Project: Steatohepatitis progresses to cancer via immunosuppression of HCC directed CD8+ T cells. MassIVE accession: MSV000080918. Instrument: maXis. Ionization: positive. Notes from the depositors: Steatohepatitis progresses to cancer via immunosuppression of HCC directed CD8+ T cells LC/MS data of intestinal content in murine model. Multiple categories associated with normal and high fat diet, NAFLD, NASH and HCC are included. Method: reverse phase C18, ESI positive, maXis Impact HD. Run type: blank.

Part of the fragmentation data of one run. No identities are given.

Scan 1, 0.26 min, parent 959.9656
Dominant (above 50% of base peak): 959.969
Minor (5-20%): 356.919,489.935,573.269,674.256,786.749,812.743,842.778,859.673,872.084,883.114,922.000,937.225,958.011

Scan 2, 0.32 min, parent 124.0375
Dominant (above 50% of base peak): 124.037
Trace (below 5%): 120.997

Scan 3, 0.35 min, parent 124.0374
Dominant (above 50% of base peak): 124.038
Minor (5-20%): 102.968,105.927

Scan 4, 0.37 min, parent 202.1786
Dominant (above 50% of base peak): 202.178
Minor (5-20%): 102.091,136.954,141.031,155.972,158.017,159.936,159.968,163.104,173.983,177.953,179.974
Trace (below 5%): 131.987,177.982

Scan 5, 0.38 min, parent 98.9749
Dominant (above 50% of base peak): 98.975
Trace (below 5%): 90.985

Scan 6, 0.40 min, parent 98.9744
Dominant (above 50% of base peak): 98.975
Trace (below 5%): 99.061

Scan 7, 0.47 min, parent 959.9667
Dominant (above 50% of base peak): 959.959
Major (20-50%): 922.004
Minor (5-20%): 259.930,333.288,531.473,549.692,561.230,584.871,658.950,690.335,711.961,751.907,820.706,953.880

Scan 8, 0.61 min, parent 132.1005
Dominant (above 50% of base peak): 132.100
Major (20-50%): 86.096
Minor (5-20%): 88.954,90.947,106.068,112.991

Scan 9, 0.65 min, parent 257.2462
Dominant (above 50% of base peak): 155.973,173.984
Major (20-50%): 132.958,195.015
Minor (5-20%): 97.100,150.967,156.978,159.054,164.067,192.008,192.974,215.995,236.970,240.974

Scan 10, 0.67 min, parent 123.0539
Dominant (above 50% of base peak): 123.054
Minor (5-20%): 80.050

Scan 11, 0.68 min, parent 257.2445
Dominant (above 50% of base peak): 155.969,173.982,257.246
Major (20-50%): 132.958,150.969,191.969,192.980,214.987
Minor (5-20%): 162.927,177.002,197.001,210.991,215.991,234.997

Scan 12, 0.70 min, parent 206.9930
Dominant (above 50% of base peak): 206.992
Major (20-50%): 164.983,176.985
Minor (5-20%): 123.964,132.967,149.973,163.017,167.027,177.003,178.960,181.023,183.027,184.965,195.024

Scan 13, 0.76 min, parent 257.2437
Dominant (above 50% of base peak): 155.973,173.984
Major (20-50%): 132.958,150.968
Minor (5-20%): 98.971,172.988,175.982,177.006,182.982,195.018,215.997,232.989,239.145,257.246

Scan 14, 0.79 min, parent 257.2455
Dominant (above 50% of base peak): 155.969,173.982
Major (20-50%): 132.957
Minor (5-20%): 117.022,123.120,126.031,154.977,177.006,214.930,215.994,216.980,229.084,240.153,257.245

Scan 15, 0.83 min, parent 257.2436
Dominant (above 50% of base peak): 155.973,173.984
Major (20-50%): 257.246
Minor (5-20%): 84.088,116.982,132.962,151.970,162.969,191.970,196.922,196.997,214.989,216.002,239.127

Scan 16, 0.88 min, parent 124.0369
Dominant (above 50% of base peak): 124.037
Major (20-50%): 84.962
Minor (5-20%): 99.947,101.013,102.971,113.035

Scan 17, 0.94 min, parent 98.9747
Dominant (above 50% of base peak): 98.975
Minor (5-20%): 97.969

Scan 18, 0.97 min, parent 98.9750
Dominant (above 50% of base peak): 98.973
Minor (5-20%): 99.041

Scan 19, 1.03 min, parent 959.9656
Dominant (above 50% of base peak): 959.967
Major (20-50%): 922.010
Minor (5-20%): 342.017,355.069,438.830,537.288,549.483,606.141,616.765,681.124,789.994,801.386,851.745,925.040

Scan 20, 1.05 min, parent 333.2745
Dominant (above 50% of base peak): 331.260
Minor (5-20%): 133.978,191.177,201.002,217.038,221.224,239.212,269.075,281.914,291.897,309.910,310.903,313.280,331.680

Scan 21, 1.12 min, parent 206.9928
Dominant (above 50% of base peak): 206.995
Minor (5-20%): 84.960,118.067,131.956,135.966,142.954,144.975,150.963,164.979,176.985,178.960,182.041,188.995,203.005

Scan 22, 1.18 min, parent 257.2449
Dominant (above 50% of base peak): 155.974,173.983
Major (20-50%): 97.098,132.956,150.969,215.990
Minor (5-20%): 99.118,125.100,154.978,168.979,192.950,212.915,223.049,239.141

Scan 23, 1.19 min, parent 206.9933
Dominant (above 50% of base peak): 206.994
Minor (5-20%): 98.979,100.983,102.948,117.990,144.954,158.081,158.975,160.952,164.008,164.972,169.102,176.984,184.965

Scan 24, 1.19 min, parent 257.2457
Dominant (above 50% of base peak): 132.959,173.983
Major (20-50%): 150.966,155.975,196.996,215.990
Minor (5-20%): 103.074,130.988,174.941,176.107,203.980,215.918,234.950,240.974

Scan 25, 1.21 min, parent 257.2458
Dominant (above 50% of base peak): 155.972,173.982
Major (20-50%): 132.957,150.968,156.977,214.988
Minor (5-20%): 107.085,162.993,170.972,174.979,196.922,209.978,217.146,253.027

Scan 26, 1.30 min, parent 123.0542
Dominant (above 50% of base peak): 123.054
Minor (5-20%): 83.022,84.015

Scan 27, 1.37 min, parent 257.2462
Dominant (above 50% of base peak): 155.972,173.983
Major (20-50%): 132.956
Minor (5-20%): 103.072,135.118,140.001,142.955,191.967,191.991,197.002,209.983,210.985,214.986,257.244

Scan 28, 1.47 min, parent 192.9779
Dominant (above 50% of base peak): 135.040,153.979,164.985
Major (20-50%): 115.961,116.962,148.986,149.132,150.969,169.105,171.989,191.114
Minor (5-20%): 134.940,146.975,151.966

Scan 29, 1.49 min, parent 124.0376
Dominant (above 50% of base peak): 124.037
Minor (5-20%): 84.961

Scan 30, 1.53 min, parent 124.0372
Dominant (above 50% of base peak): 124.038
Minor (5-20%): 78.034

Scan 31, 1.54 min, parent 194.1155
Dominant (above 50% of base peak): 194.115
Major (20-50%): 164.983
Minor (5-20%): 98.972,109.986,116.964,135.046,136.045,148.987,153.976
Trace (below 5%): 103.051,146.976,155.972,173.979,174.966

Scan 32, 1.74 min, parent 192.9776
Dominant (above 50% of base peak): 164.980,192.976
Major (20-50%): 132.956,135.040,135.110,149.967,150.934,150.970,156.038,156.941,169.948,171.984,173.964,175.104

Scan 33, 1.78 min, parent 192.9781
Dominant (above 50% of base peak): 133.064,135.038,164.985,192.978
Major (20-50%): 136.971,146.014,147.024,162.072,162.116,168.945,171.963,173.954,176.155,191.025

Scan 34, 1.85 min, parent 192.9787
Dominant (above 50% of base peak): 135.045,192.981
Major (20-50%): 99.986,112.023,133.003,136.044,145.034,146.973,150.987,152.913,156.037,164.031,164.981,174.978

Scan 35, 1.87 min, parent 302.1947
Dominant (above 50% of base peak): 102.092,302.194
Major (20-50%): 197.090
Minor (5-20%): 103.094,133.979,148.083,183.175,185.010,188.980,215.928,220.064,230.149,251.139,273.261

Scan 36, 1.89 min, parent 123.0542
Dominant (above 50% of base peak): 123.053
Major (20-50%): 113.962
Minor (5-20%): 99.947,100.027
Trace (below 5%): 108.951,115.962,116.968

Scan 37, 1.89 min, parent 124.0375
Dominant (above 50% of base peak): 124.038
Minor (5-20%): 108.959,113.035,113.964,120.027

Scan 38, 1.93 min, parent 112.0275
Dominant (above 50% of base peak): 112.028
Minor (5-20%): 75.007,88.950,89.001,90.949,93.017,97.009,97.027,99.012,100.016,106.014

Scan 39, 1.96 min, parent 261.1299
Dominant (above 50% of base peak): 261.129
Minor (5-20%): 75.945,137.990,156.999,166.977,186.993,191.971,195.013,212.068,218.942,218.983,223.034,235.090,258.096

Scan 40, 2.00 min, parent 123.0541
Dominant (above 50% of base peak): 123.053
Major (20-50%): 113.964
Minor (5-20%): 88.027,105.068,109.942,111.012,117.960
Trace (below 5%): 117.005

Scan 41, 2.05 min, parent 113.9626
Dominant (above 50% of base peak): 113.962
Minor (5-20%): 90.946,100.942,107.016,108.956,112.017
Trace (below 5%): 100.009,104.126

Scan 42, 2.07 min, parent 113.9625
Dominant (above 50% of base peak): 113.963
Minor (5-20%): 87.045,90.946,95.015,108.954

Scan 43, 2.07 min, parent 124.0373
Dominant (above 50% of base peak): 124.039
Minor (5-20%): 80.050,84.958,109.941,112.012,113.963,114.960
Trace (below 5%): 99.946

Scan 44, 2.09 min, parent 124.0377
Dominant (above 50% of base peak): 124.038
Minor (5-20%): 99.948,100.944,113.963
Trace (below 5%): 114.957

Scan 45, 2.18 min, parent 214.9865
Dominant (above 50% of base peak): 191.971,209.978
Major (20-50%): 132.957,150.968,173.985,202.140
Minor (5-20%): 123.081,142.947,172.976,173.960,174.115,182.111,193.000,201.132

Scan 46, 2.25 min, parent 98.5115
Dominant (above 50% of base peak): 87.004,96.008
Major (20-50%): 90.006

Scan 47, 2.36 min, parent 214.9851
Dominant (above 50% of base peak): 132.957,191.968,209.981
Major (20-50%): 131.930,150.966,155.970
Minor (5-20%): 145.028,149.940,149.961,168.980,173.960,176.990,192.982,196.954

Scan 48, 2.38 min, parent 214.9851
Dominant (above 50% of base peak): 132.956,209.982
Major (20-50%): 149.935,168.975,171.991,172.970,173.965,173.983,191.974,192.128
Minor (5-20%): 183.122,191.997,192.231,194.104

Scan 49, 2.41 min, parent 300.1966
Dominant (above 50% of base peak): 300.198
Major (20-50%): 193.138,250.155
Minor (5-20%): 143.092,147.028,157.990,159.006,159.063,184.133,193.116,202.107,206.146,216.121,248.150

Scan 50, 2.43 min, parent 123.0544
Dominant (above 50% of base peak): 123.053
Major (20-50%): 113.963
Minor (5-20%): 81.070,90.950,99.947

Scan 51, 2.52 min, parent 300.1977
Dominant (above 50% of base peak): 193.137,300.195
Minor (5-20%): 102.090,123.114,202.107,216.120,279.076
Trace (below 5%): 109.098,115.033,217.116,248.140,249.975,257.252,282.064

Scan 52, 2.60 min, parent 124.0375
Dominant (above 50% of base peak): 124.038
Minor (5-20%): 80.050,113.963
Trace (below 5%): 83.060,100.014

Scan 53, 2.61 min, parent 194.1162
Dominant (above 50% of base peak): 194.113
Major (20-50%): 130.999,135.044
Minor (5-20%): 133.082,148.974,150.989,151.941,152.844,156.059,164.197,164.985,169.949,171.985,182.955

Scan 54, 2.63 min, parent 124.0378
Dominant (above 50% of base peak): 124.038
Minor (5-20%): 83.021,113.964,119.009
Trace (below 5%): 78.033,111.042,114.019

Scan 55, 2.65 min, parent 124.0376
Dominant (above 50% of base peak): 124.038
Minor (5-20%): 78.034
Trace (below 5%): 84.961,114.938,116.991

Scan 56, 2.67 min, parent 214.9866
Dominant (above 50% of base peak): 132.957,191.971
Major (20-50%): 150.965,209.981,214.985
Minor (5-20%): 131.924,147.043,149.936,158.937,160.051,173.982,183.120,192.121,202.139

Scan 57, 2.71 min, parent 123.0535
Dominant (above 50% of base peak): 123.054
Major (20-50%): 113.962
Minor (5-20%): 109.942,112.985
Trace (below 5%): 80.051,105.070,115.936

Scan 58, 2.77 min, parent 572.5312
Dominant (above 50% of base peak): 526.511
Major (20-50%): 149.008,158.991
Minor (5-20%): 131.000,245.947,339.220,375.767,426.927,453.949,456.407,460.495,469.147,514.270,527.012

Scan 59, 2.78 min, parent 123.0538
Dominant (above 50% of base peak): 123.053
Major (20-50%): 113.961
Minor (5-20%): 80.049,90.947,99.950,117.956

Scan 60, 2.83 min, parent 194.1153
Dominant (above 50% of base peak): 194.113
Major (20-50%): 150.968
Minor (5-20%): 85.019,125.926,135.041,149.022,150.015,153.971,160.053,161.029,167.016,170.990,171.992,176.021

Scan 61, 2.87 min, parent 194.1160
Dominant (above 50% of base peak): 194.113
Major (20-50%): 120.082
Minor (5-20%): 135.047,149.010,150.973,152.967,157.009,164.983,167.021,171.964,171.987,183.112,184.082,192.128

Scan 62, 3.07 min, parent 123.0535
Dominant (above 50% of base peak): 123.053
Minor (5-20%): 79.053,80.049,84.049,113.010,114.118

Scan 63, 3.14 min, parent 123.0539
Dominant (above 50% of base peak): 123.053
Major (20-50%): 113.959
Minor (5-20%): 99.948

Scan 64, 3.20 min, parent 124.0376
Dominant (above 50% of base peak): 124.038
Trace (below 5%): 79.023,80.060,84.960,90.945,97.955,100.011,113.958

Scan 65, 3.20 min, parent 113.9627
Dominant (above 50% of base peak): 113.962
Major (20-50%): 90.947
Minor (5-20%): 83.977,91.014,111.994

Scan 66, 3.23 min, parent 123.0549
Dominant (above 50% of base peak): 123.054
Major (20-50%): 113.963
Minor (5-20%): 96.048,113.926,114.954

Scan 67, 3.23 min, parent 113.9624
Dominant (above 50% of base peak): 113.962
Minor (5-20%): 90.948,94.015,101.944,111.040

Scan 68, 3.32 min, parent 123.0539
Dominant (above 50% of base peak): 123.054
Major (20-50%): 113.964
Minor (5-20%): 90.941,105.071
Trace (below 5%): 99.947,115.839

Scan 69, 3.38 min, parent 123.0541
Dominant (above 50% of base peak): 123.053
Minor (5-20%): 90.947,113.961,118.025

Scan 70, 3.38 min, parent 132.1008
Dominant (above 50% of base peak): 86.097,132.100
Major (20-50%): 113.960
Minor (5-20%): 104.982,114.053,119.019,122.018

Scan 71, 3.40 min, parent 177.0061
Dominant (above 50% of base peak): 120.997,131.002,167.023,177.007
Major (20-50%): 104.053,119.051,137.017,140.041,149.011,150.964,156.029,157.978,159.114,168.012

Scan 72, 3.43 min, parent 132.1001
Dominant (above 50% of base peak): 86.096,132.100
Major (20-50%): 113.962
Minor (5-20%): 87.103,90.903,112.029,114.962,121.954

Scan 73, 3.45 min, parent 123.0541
Dominant (above 50% of base peak): 123.053
Major (20-50%): 113.964
Minor (5-20%): 117.957

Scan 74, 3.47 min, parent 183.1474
Dominant (above 50% of base peak): 156.137,183.147
Minor (5-20%): 141.957,157.141,159.967

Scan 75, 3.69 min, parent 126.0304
Dominant (above 50% of base peak): 84.960
Major (20-50%): 112.030
Minor (5-20%): 93.020,97.063

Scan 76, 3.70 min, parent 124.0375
Dominant (above 50% of base peak): 124.038
Trace (below 5%): 80.046,84.959,90.948,97.029,100.020,115.960,122.025,122.041

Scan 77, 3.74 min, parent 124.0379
Dominant (above 50% of base peak): 124.038
Trace (below 5%): 84.956

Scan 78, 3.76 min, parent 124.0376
Dominant (above 50% of base peak): 124.038
Trace (below 5%): 99.947,113.960,122.027

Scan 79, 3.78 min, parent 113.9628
Dominant (above 50% of base peak): 113.962
Minor (5-20%): 81.014,90.945,100.026,100.943,102.034

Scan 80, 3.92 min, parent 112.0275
Dominant (above 50% of base peak): 112.027
Major (20-50%): 93.019,99.018
Minor (5-20%): 80.009,84.016,89.001,89.998,92.014,97.009,98.009,103.021,106.029,109.024,110.012

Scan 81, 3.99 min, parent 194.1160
Dominant (above 50% of base peak): 194.115
Major (20-50%): 135.045
Minor (5-20%): 116.964,121.016,135.111,143.084,150.064,152.930,155.053,174.986,184.984,185.029,185.100,186.009

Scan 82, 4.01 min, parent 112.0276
Dominant (above 50% of base peak): 112.026
Minor (5-20%): 82.979,93.005,93.020,97.008,106.026,107.009

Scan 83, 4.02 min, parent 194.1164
Dominant (above 50% of base peak): 194.113
Major (20-50%): 135.044,149.011,183.039
Minor (5-20%): 87.013,107.049,127.997,149.933,150.065,151.936,189.044,190.001,190.984,192.060

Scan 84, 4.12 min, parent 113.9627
Dominant (above 50% of base peak): 113.962
Minor (5-20%): 90.948,100.941,104.011

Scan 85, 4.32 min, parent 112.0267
Dominant (above 50% of base peak): 112.027
Major (20-50%): 109.020
Minor (5-20%): 78.001,80.008,84.014,89.016,90.014,93.020,98.012,99.022,101.999,107.015,107.023

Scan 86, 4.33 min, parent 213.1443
Dominant (above 50% of base peak): 213.144
Major (20-50%): 131.929
Minor (5-20%): 102.013,112.050,125.983,130.962,143.997,146.997,151.040,167.952,175.057,178.018,185.013,196.101

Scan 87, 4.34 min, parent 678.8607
Dominant (above 50% of base peak): 86.097,120.078,136.074,233.086,678.865
Major (20-50%): 201.124,207.111,363.156,393.144,452.276,506.608,577.322,624.872,675.119

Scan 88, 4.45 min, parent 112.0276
Dominant (above 50% of base peak): 93.018,112.027
Major (20-50%): 79.017
Minor (5-20%): 84.016,88.022,97.007,100.029,100.944,106.009

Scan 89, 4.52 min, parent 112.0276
Dominant (above 50% of base peak): 112.028
Major (20-50%): 93.019,99.020,107.023
Minor (5-20%): 79.017,82.986,84.014,88.020,89.013,90.947,97.027,98.017,106.015,108.025

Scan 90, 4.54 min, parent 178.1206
Dominant (above 50% of base peak): 178.120
Minor (5-20%): 97.985,119.049,130.999,135.045,148.848,155.026,157.007,160.990,165.991,174.979
Trace (below 5%): 128.967,149.006,152.967

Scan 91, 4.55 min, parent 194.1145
Dominant (above 50% of base peak): 194.116
Minor (5-20%): 84.018,116.042,128.966,135.040,149.990,150.049,152.933,161.981,164.981,166.953,170.991,183.123,184.990
